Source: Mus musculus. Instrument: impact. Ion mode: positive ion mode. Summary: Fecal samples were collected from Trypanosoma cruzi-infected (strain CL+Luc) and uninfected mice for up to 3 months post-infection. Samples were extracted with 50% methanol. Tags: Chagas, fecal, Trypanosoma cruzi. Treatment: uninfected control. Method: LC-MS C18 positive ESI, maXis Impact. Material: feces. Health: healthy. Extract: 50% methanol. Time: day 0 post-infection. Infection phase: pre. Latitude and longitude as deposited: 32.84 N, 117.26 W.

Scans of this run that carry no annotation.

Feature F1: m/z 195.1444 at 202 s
135.120 | 1000
93.074 | 281
107.089 | 258
133.105 | 164
91.058 | 146
79.058 | 136
105.047 | 82
136.123 | 78
135.050 | 72
83.053 | 60

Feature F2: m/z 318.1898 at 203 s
86.101 | 1000
188.074 | 834
157.137 | 389
132.105 | 265
146.063 | 225
203.141 | 147
159.095 | 129
185.131 | 108
144.085 | 95
120.085 | 79

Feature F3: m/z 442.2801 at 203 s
206.120 | 1000
205.136 | 176
277.193 | 162
207.123 | 141
276.209 | 121
294.220 | 113
107.053 | 110
425.245 | 89
220.135 | 73
149.063 | 48

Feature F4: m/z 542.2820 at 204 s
265.156 | 1000
295.166 | 868
279.172 | 832
313.177 | 705
218.105 | 607
187.147 | 582
458.228 | 568
293.151 | 435
200.094 | 419
86.100 | 401

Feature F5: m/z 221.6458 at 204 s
162.058 | 1000
107.053 | 655
144.048 | 167
206.120 | 156
134.063 | 123
163.061 | 95
116.053 | 81
148.042 | 69
108.056 | 42

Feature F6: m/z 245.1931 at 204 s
119.089 | 1000
137.099 | 607
91.058 | 357
86.100 | 224
133.105 | 210
72.087 | 201
179.110 | 143
146.122 | 136
161.098 | 132
147.081 | 104

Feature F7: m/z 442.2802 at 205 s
206.120 | 1000
205.136 | 180
277.194 | 162
207.124 | 145
107.053 | 119
276.209 | 111
294.220 | 103
425.245 | 80
220.136 | 73
72.086 | 56

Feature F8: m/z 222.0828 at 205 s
162.058 | 1000
144.048 | 188
107.052 | 183
134.063 | 112
116.053 | 84
163.062 | 69
148.042 | 62
206.120 | 40

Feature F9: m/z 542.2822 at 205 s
265.157 | 1000
295.167 | 812
279.173 | 747
458.229 | 649
313.178 | 593
187.147 | 583
86.101 | 506
218.104 | 485
293.152 | 417
200.095 | 383

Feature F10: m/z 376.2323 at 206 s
120.084 | 1000
86.100 | 615
116.074 | 443
233.167 | 254
243.138 | 228
197.132 | 171
132.105 | 165
215.142 | 123
136.079 | 91
263.142 | 84

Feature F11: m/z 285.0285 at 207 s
108.048 | 1000
156.015 | 975
92.054 | 709
130.020 | 90
110.064 | 89
157.017 | 52
120.059 | 49
109.051 | 40

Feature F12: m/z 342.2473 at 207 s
86.101 | 1000
229.157 | 919
185.168 | 733
183.152 | 307
70.070 | 285
72.086 | 255
245.188 | 98
230.160 | 95
120.084 | 81
211.146 | 78

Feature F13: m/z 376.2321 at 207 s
120.084 | 1000
116.074 | 447
86.100 | 400
233.169 | 228
243.136 | 97
121.087 | 97
187.147 | 84
263.141 | 70
70.070 | 65
197.133 | 56

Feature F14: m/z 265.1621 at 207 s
120.084 | 1000
72.085 | 577
166.089 | 139
121.087 | 92
110.075 | 84
103.059 | 74
91.060 | 58
145.032 | 57
107.052 | 56
93.076 | 53

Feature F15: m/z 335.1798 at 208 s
120.084 | 1000
86.100 | 477
166.090 | 266
207.069 | 266
70.070 | 245
175.042 | 212
291.145 | 192
136.078 | 188
259.121 | 175
175.125 | 165

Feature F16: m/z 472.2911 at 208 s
236.131 | 1000
206.120 | 928
137.063 | 217
235.147 | 191
455.255 | 175
307.205 | 169
277.194 | 165
237.134 | 151
306.220 | 148
205.136 | 148

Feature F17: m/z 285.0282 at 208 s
108.048 | 1000
156.015 | 983
92.053 | 708
130.020 | 129
110.064 | 116
157.017 | 62
120.060 | 58
109.052 | 54
93.057 | 52

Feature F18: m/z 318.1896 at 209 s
159.095 | 1000
132.084 | 376
144.084 | 319
188.074 | 184
170.063 | 178
130.069 | 139
86.101 | 101
160.097 | 99
142.069 | 93
146.063 | 60

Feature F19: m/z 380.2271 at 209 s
187.147 | 1000
86.101 | 200
142.126 | 197
188.150 | 101
120.084 | 95
101.075 | 78
143.121 | 76
166.089 | 41

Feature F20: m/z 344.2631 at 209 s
86.101 | 1000
229.157 | 993
185.168 | 407
70.070 | 382
298.074 | 243
183.152 | 187
120.085 | 185
110.076 | 146
156.080 | 123
132.104 | 105

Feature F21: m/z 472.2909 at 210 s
236.131 | 1000
206.120 | 992
137.063 | 234
235.146 | 203
205.136 | 174
237.134 | 173
277.193 | 172
307.205 | 160
455.257 | 159
207.124 | 140

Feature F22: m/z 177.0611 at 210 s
89.043 | 1000
117.036 | 715
134.040 | 600
149.063 | 503
145.031 | 424
177.059 | 180
78.051 | 176
106.045 | 166
105.037 | 125
104.054 | 104

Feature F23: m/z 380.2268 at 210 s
187.147 | 1000
86.100 | 287
142.126 | 212
120.084 | 211
166.087 | 103
110.075 | 100
188.150 | 97
101.076 | 64
215.142 | 52
74.065 | 48

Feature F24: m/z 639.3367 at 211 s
263.141 | 1000
295.167 | 857
323.162 | 601
265.156 | 558
293.151 | 485
440.219 | 386
313.178 | 381
116.074 | 378
120.084 | 293
470.230 | 258

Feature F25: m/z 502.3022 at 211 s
236.130 | 1000
307.204 | 202
137.063 | 187
235.146 | 167
306.219 | 154
237.134 | 153
324.230 | 137
485.266 | 106
253.157 | 72
250.146 | 64

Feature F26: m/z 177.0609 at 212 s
89.043 | 1000
117.036 | 555
149.063 | 455
145.032 | 369
134.039 | 328
78.051 | 184
106.044 | 180
177.057 | 141
104.054 | 100
105.037 | 98

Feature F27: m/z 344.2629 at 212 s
86.100 | 1000
185.168 | 593
72.086 | 262
245.188 | 187
120.083 | 138
70.070 | 120
231.171 | 96
229.157 | 82
183.152 | 78
213.162 | 76

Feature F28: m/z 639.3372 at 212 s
263.141 | 1000
295.167 | 772
323.162 | 526
265.156 | 436
293.151 | 414
116.074 | 351
440.219 | 340
313.178 | 324
120.084 | 261
279.135 | 255

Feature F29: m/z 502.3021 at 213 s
236.130 | 1000
137.063 | 196
307.204 | 165
235.147 | 160
237.133 | 156
306.220 | 141
324.230 | 108
485.267 | 85
250.145 | 77
253.157 | 53

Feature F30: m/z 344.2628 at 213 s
86.100 | 1000
185.168 | 373
72.085 | 350
239.132 | 229
245.188 | 182
85.033 | 160
95.089 | 137
165.094 | 117
137.098 | 108
120.084 | 95

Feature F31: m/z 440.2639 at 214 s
147.047 | 1000
206.120 | 978
204.104 | 515
294.219 | 364
277.193 | 326
187.147 | 196
207.124 | 124
229.156 | 114
107.053 | 113
220.136 | 113

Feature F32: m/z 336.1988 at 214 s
136.065 | 1000
120.084 | 728
143.121 | 675
86.100 | 505
204.126 | 365
176.111 | 362
148.064 | 345
166.090 | 174
302.178 | 169
84.084 | 135

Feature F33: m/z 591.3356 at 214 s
299.164 | 1000
281.152 | 932
327.156 | 759
317.172 | 756
229.155 | 664
309.147 | 601
201.126 | 561
279.138 | 552
251.141 | 519
345.167 | 472

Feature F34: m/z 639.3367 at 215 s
263.141 | 1000
295.167 | 616
313.178 | 601
323.162 | 483
331.188 | 444
265.157 | 339
116.074 | 332
341.173 | 327
279.136 | 316
293.151 | 314

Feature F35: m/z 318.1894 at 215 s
159.095 | 1000
132.084 | 326
144.084 | 282
170.063 | 156
130.068 | 130
160.098 | 83
142.067 | 65
301.157 | 59

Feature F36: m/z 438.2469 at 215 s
147.047 | 1000
204.105 | 680
292.204 | 481
275.178 | 208
205.107 | 114
148.050 | 104
293.207 | 93
119.053 | 78
323.093 | 78
221.131 | 71

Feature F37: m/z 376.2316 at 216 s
120.084 | 1000
263.142 | 710
86.101 | 525
188.074 | 498
70.070 | 302
116.074 | 300
187.147 | 278
183.151 | 218
233.166 | 210
215.142 | 151

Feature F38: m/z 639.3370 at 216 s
263.141 | 1000
295.167 | 677
313.178 | 607
323.162 | 494
331.188 | 459
265.157 | 387
293.152 | 343
341.173 | 342
116.074 | 325
279.136 | 313

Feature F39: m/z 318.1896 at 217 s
159.095 | 1000
132.084 | 415
144.084 | 347
130.068 | 150
170.063 | 148
160.098 | 87
142.068 | 80
301.157 | 51

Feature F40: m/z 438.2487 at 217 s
147.047 | 1000
204.105 | 663
292.204 | 406
275.178 | 188
148.050 | 104
293.207 | 89
205.108 | 84
119.053 | 76
221.131 | 65
323.094 | 55

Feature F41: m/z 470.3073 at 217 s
214.158 | 1000
197.131 | 729
177.058 | 724
206.120 | 528
229.157 | 527
242.153 | 440
86.101 | 411
196.147 | 357
236.130 | 298
169.136 | 265

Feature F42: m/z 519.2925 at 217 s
211.147 | 1000
263.141 | 672
120.084 | 592
116.074 | 559
239.142 | 502
229.157 | 420
257.152 | 237
86.100 | 220
173.131 | 193
212.150 | 129

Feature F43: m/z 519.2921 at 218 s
211.146 | 1000
116.074 | 565
120.084 | 552
263.141 | 519
239.142 | 418
229.157 | 340
257.151 | 229
86.100 | 227
173.132 | 177
201.126 | 123

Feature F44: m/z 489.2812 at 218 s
199.147 | 1000
120.084 | 352
227.141 | 339
116.074 | 268
263.141 | 221
171.152 | 183
145.064 | 125
200.148 | 124
98.100 | 113
86.101 | 108

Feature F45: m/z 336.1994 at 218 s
143.121 | 1000
120.083 | 899
86.101 | 711
166.088 | 150
110.073 | 123
144.125 | 83
302.179 | 66
245.111 | 62
171.117 | 59
159.097 | 57

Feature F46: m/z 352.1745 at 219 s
120.084 | 1000
188.074 | 351
146.063 | 308
86.100 | 262
157.137 | 245
227.109 | 117
159.095 | 95
130.069 | 77
110.075 | 75
166.090 | 68

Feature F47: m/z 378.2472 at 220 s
86.101 | 1000
185.167 | 789
120.084 | 739
172.119 | 437
217.139 | 365
187.147 | 194
72.086 | 189
229.157 | 175
166.089 | 159
70.070 | 150

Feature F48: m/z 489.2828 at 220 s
199.147 | 1000
120.084 | 338
116.074 | 290
227.142 | 290
263.141 | 260
145.064 | 209
171.153 | 207
86.101 | 130
200.150 | 125
98.100 | 120

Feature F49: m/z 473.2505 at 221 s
187.147 | 1000
120.084 | 334
263.141 | 322
215.142 | 318
116.074 | 282
86.100 | 153
297.113 | 104
255.104 | 91
315.125 | 76
114.106 | 60

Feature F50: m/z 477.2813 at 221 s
187.147 | 1000
120.084 | 386
263.142 | 312
116.074 | 292
215.142 | 285
188.150 | 118
264.145 | 60
86.101 | 52
142.126 | 48
216.145 | 42

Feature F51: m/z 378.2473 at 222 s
120.084 | 1000
263.142 | 855
86.101 | 269
229.160 | 262
70.070 | 195
233.168 | 175
264.146 | 144
121.087 | 101
217.138 | 101
183.154 | 91

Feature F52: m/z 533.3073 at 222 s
225.163 | 1000
263.142 | 896
120.084 | 602
253.158 | 571
116.074 | 542
245.153 | 479
132.069 | 282
243.173 | 276
273.147 | 236
130.090 | 235

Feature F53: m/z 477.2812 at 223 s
187.147 | 1000
120.084 | 406
116.074 | 312
263.142 | 285
215.142 | 276
188.150 | 120
86.101 | 53
264.145 | 53
142.126 | 46

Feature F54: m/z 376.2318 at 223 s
263.142 | 1000
120.084 | 506
70.070 | 319
86.100 | 213
217.140 | 171
264.144 | 138
229.157 | 132
172.118 | 100
110.075 | 80
183.153 | 75

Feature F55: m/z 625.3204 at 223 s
622.030 | 1000
263.142 | 747
222.100 | 492
281.151 | 347
299.163 | 342
317.173 | 292
309.147 | 282
335.183 | 274
116.074 | 253
623.035 | 249

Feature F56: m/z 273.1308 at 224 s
162.058 | 1000
84.085 | 266
273.127 | 195
163.060 | 108
110.075 | 86
134.066 | 71
144.045 | 59
129.071 | 57
107.054 | 51
158.121 | 51

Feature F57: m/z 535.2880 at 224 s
245.152 | 1000
263.141 | 724
132.069 | 570
116.074 | 503
120.084 | 425
225.162 | 397
273.147 | 359
253.157 | 224
86.100 | 135
130.090 | 124

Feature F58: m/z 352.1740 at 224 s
159.095 | 1000
132.084 | 368
144.084 | 349
130.068 | 200
146.063 | 169
170.063 | 164
120.084 | 129
160.097 | 95
110.075 | 71
142.068 | 68

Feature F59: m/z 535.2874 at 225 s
245.152 | 1000
263.141 | 746
132.069 | 515
120.084 | 460
116.074 | 445
273.147 | 393
225.162 | 380
253.157 | 234
130.090 | 154
243.172 | 133

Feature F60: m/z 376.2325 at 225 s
120.084 | 1000
86.101 | 583
263.142 | 505
132.084 | 469
110.075 | 383
185.167 | 337
159.095 | 299
70.070 | 276
216.117 | 263
217.139 | 247
